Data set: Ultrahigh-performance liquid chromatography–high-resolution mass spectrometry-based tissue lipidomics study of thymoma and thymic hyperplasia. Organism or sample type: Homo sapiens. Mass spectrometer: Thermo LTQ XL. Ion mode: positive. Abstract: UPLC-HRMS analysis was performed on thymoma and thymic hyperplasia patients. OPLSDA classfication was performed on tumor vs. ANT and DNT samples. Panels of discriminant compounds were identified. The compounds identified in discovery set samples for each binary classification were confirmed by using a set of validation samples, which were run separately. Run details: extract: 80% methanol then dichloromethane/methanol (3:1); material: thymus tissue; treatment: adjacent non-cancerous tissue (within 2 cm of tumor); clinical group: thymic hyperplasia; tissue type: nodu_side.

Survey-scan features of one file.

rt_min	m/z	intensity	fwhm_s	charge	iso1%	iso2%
0.50	241.154	2.3e4	5	-	-	-
0.50	338.333	2.0e4	12	-	-	-
0.50	173.101	2.0e4	9	-	-	-
0.50	388.259	1.9e4	4	-	-	-
0.50	422.308	1.9e4	6	-	-	-
0.50	321.136	1.6e4	5	-	-	-
0.50	291.070	1.6e4	4	-	-	-
0.50	144.102	1.2e4	6	-	-	-
0.51	146.118	8.2e4	8	-	-	-
0.51	169.986	6.9e4	4	-	-	-
0.51	140.068	6.7e4	4	-	-	-
0.51	221.186	4.5e4	5	-	-	-
0.51	154.073	3.5e4	6	-	-	-
0.51	345.213	3.1e4	9	-	-	-
0.51	160.133	2.9e4	8	-	-	-
0.51	184.094	2.7e4	4	-	-	-
0.51	541.260	2.3e4	7	-	-	-
0.51	453.216	2.2e4	7	-	-	-
0.51	256.176	1.9e4	8	-	-	-
0.51	375.217	1.9e4	8	-	-	-
0.51	217.133	1.7e4	4	-	-	-
0.51	373.201	1.7e4	4	-	-	-
0.51	130.086	1.4e4	9	-	-	-
0.51	432.286	1.4e4	4	-	-	-
0.51	361.202	1.4e4	7	-	-	-
0.51	169.058	1.3e4	5	-	-	-
0.51	103.799	1.1e4	4	-	-	-
0.53	453.208	9.5e4	6	1	17	-
0.53	200.069	8.3e4	5	-	-	-
0.53	497.234	5.6e4	6	1	33	-
0.53	409.188	5.1e4	6	-	-	-
0.53	300.202	4.4e4	9	-	-	-
0.53	269.088	4.0e4	7	-	-	-
0.53	174.091	3.5e4	6	-	-	-
0.53	154.058	2.5e4	7	-	-	-
0.53	185.032	2.1e4	4	-	-	-
0.53	497.243	1.7e4	4	-	-	-
0.53	192.040	1.6e4	4	-	-	-
0.53	235.181	1.3e4	4	-	-	-
0.54	170.033	8.6e4	6	-	-	-
0.54	114.893	7.9e4	5	-	-	-
0.54	371.162	7.6e4	4	-	-	-
0.54	133.060	6.7e4	8	-	-	-
0.54	104.101	6.3e4	7	-	-	-
0.54	201.934	6.0e4	6	-	-	-
0.54	198.311	5.8e4	8	-	-	-
0.54	172.133	3.7e4	7	-	-	-
0.54	307.044	3.7e4	5	-	-	-
0.54	731.377	3.5e4	4	-	-	-
0.54	357.207	3.5e4	9	-	-	-
0.54	383.162	3.3e4	5	-	-	-
0.54	233.079	2.8e4	5	-	-	-
0.54	104.093	2.8e4	5	-	-	-
0.54	203.108	2.2e4	7	-	-	-
0.54	387.222	2.2e4	4	-	-	-
0.54	150.977	2.1e4	5	-	-	-
0.54	210.089	2.1e4	4	-	-	-
0.54	252.136	2.0e4	6	-	-	-
0.54	104.084	1.8e4	6	-	-	-
0.54	390.343	1.8e4	5	-	-	-
0.54	372.243	1.8e4	6	-	-	-
0.54	207.998	1.8e4	8	-	-	-
0.54	238.120	1.8e4	4	-	-	-
0.54	104.087	1.7e4	7	-	-	-
0.54	104.127	1.6e4	7	-	-	-
0.54	258.899	1.5e4	4	-	-	-
0.54	253.170	1.4e4	8	-	-	-
0.54	104.078	1.4e4	5	-	-	-
0.54	104.210	1.4e4	7	-	-	-
0.54	104.149	1.3e4	6	-	-	-
0.54	300.194	1.3e4	4	-	-	-
0.54	155.130	1.3e4	8	-	-	-
0.54	216.063	1.2e4	4	-	-	-
0.54	104.155	9.5e3	5	-	-	-
0.55	106.049	7.9e4	8	-	-	-
0.55	547.278	5.0e4	4	1	43	-
0.55	124.922	4.5e4	4	-	-	-
0.55	117.074	4.4e4	8	-	-	-
0.55	590.302	3.9e4	4	-	-	-
0.55	130.050	3.7e4	8	-	-	-
0.55	387.217	3.0e4	5	-	-	-
0.55	542.213	2.5e4	4	-	-	-
0.55	207.014	2.1e4	4	-	-	-
0.55	306.264	2.0e4	9	-	-	-
0.55	196.984	1.9e4	6	-	-	-
0.55	173.098	1.8e4	6	-	-	-
0.55	371.168	1.4e4	4	-	-	-
0.55	135.003	1.4e4	4	-	-	-
0.55	239.149	1.2e4	6	-	-	-
0.55	942.411	1.0e4	5	-	-	-
0.55	338.321	9.6e3	10	-	-	-
0.57	173.104	5.8e4	7	-	-	-
0.57	205.097	4.2e4	11	-	-	-
0.57	200.180	4.0e4	9	-	-	-
0.57	145.084	3.5e4	7	-	-	-
0.57	162.117	3.3e4	7	-	-	-
0.57	575.310	3.1e4	9	-	-	-
0.57	409.167	3.0e4	8	-	-	-
0.57	186.149	2.8e4	5	-	-	-
0.57	508.267	2.6e4	6	-	-	-
0.57	813.330	2.3e4	4	-	-	-
0.57	166.951	1.6e4	4	-	-	-
0.57	144.077	1.5e4	9	-	-	-
0.57	198.390	1.1e4	7	-	-	-
0.58	576.314	3.3e4	9	-	-	-
0.58	206.886	3.1e4	7	-	-	-
0.58	536.298	3.0e4	9	-	-	-
0.58	224.105	2.8e4	5	-	-	-
0.58	280.167	2.4e4	5	-	-	-
0.58	242.212	2.3e4	9	-	-	-
0.58	274.874	2.2e4	5	-	-	-
0.58	530.273	1.8e4	8	-	-	-
0.58	502.242	1.6e4	4	-	-	-
0.60	296.256	9.1e4	4	-	-	-
0.60	318.291	8.0e4	7	-	-	-
0.60	384.308	6.3e4	6	-	-	-
0.60	425.127	4.5e4	7	-	-	-
0.60	312.230	4.2e4	6	-	-	-
0.60	391.352	4.1e4	11	-	-	-
0.60	429.467	2.9e4	12	-	-	-
0.60	273.494	2.7e4	14	-	-	-
0.60	214.180	2.7e4	6	-	-	-
0.60	966.296	2.3e4	11	-	-	-
0.60	274.191	2.1e4	6	-	-	-
0.60	156.076	1.8e4	6	-	-	-
0.60	223.973	1.6e4	5	-	-	-
0.60	260.259	1.4e4	5	-	-	-
0.60	350.208	1.4e4	5	-	-	-
0.60	113.293	1.3e4	5	-	-	-
0.60	200.165	1.3e4	5	-	-	-
0.61	318.294	9.5e4	7	1	27	-
0.61	437.192	8.8e4	8	1	24	-
0.61	274.316	6.9e4	6	-	-	-
0.61	274.236	6.8e4	7	-	-	-
0.61	742.427	6.3e4	4	1	51	-
0.61	318.283	5.6e4	7	-	-	-
0.61	444.307	3.8e4	6	-	-	-
0.61	818.408	3.2e4	7	1	48	-
0.61	682.427	2.7e4	10	-	-	-
0.61	334.295	2.2e4	10	-	-	-
0.61	512.281	1.8e4	7	-	-	-
0.61	235.182	1.7e4	5	-	-	-
0.61	144.072	1.5e4	10	-	-	-
0.61	315.528	1.2e4	12	-	-	-
0.61	143.064	1.1e4	8	-	-	-
0.63	200.182	4.8e4	14	-	-	-
0.63	230.175	2.7e4	11	-	-	-
0.63	461.279	2.3e4	4	-	-	-
0.63	406.358	1.6e4	9	-	-	-
0.63	274.759	1.6e4	5	-	-	-
0.64	283.742	8.9e4	15	-	-	-
0.64	453.179	6.9e4	9	-	-	-
0.64	710.459	6.0e4	6	-	-	-
0.64	406.351	5.7e4	6	-	-	-
0.64	453.154	5.7e4	7	-	-	-
0.64	327.100	4.1e4	6	-	-	-
0.64	846.440	3.5e4	5	1	61	-
0.64	800.718	2.7e4	8	-	-	-
0.64	616.419	2.7e4	8	-	-	-
0.64	444.096	2.4e4	6	-	-	-
0.64	200.185	2.3e4	10	-	-	-
0.64	144.075	2.2e4	11	-	-	-
0.64	512.273	2.2e4	11	-	-	-
0.64	246.153	2.0e4	5	-	-	-
0.64	314.269	2.0e4	13	-	-	-
0.64	274.773	1.9e4	6	-	-	-
0.64	277.280	1.6e4	4	-	-	-
0.64	275.599	1.6e4	8	-	-	-
0.64	198.392	1.5e4	14	-	-	-
0.64	272.961	1.4e4	8	-	-	-
0.64	793.236	1.4e4	19	-	-	-
0.64	274.496	1.4e4	5	-	-	-
0.64	256.258	1.3e4	6	-	-	-
0.64	108.061	1.3e4	6	-	-	-
0.64	274.755	1.1e4	8	-	-	-
0.64	174.084	9.5e3	5	-	-	-
0.66	275.270	1.0e5	10	-	-	-
0.66	540.305	9.4e4	10	1	24	-
0.66	198.311	7.9e4	8	-	-	-
0.66	644.450	7.4e4	7	1	51	-
0.66	343.074	5.9e4	5	-	-	-
0.66	432.225	5.5e4	7	1	25	-
0.66	200.237	4.5e4	6	-	-	-
0.66	732.502	3.8e4	3	1	52	-
0.66	759.409	3.1e4	10	1	43	-
0.66	186.222	1.9e4	7	-	-	-
0.66	264.066	1.7e4	19	-	-	-
0.66	198.230	1.7e4	12	-	-	-
0.66	256.251	1.6e4	8	-	-	-
0.66	242.241	1.5e4	12	-	-	-
0.66	272.258	1.2e4	6	-	-	-
0.67	318.321	4.2e4	8	-	-	-
0.67	275.289	3.9e4	9	-	-	-
0.67	244.264	3.7e4	6	-	-	-
0.67	432.270	2.2e4	6	-	-	-
0.67	291.243	2.1e4	8	-	-	-
0.67	567.368	1.9e4	6	-	-	-
0.67	555.525	1.7e4	4	-	-	-
0.67	148.063	9.5e3	9	-	-	-
0.69	256.264	5.4e4	6	-	-	-
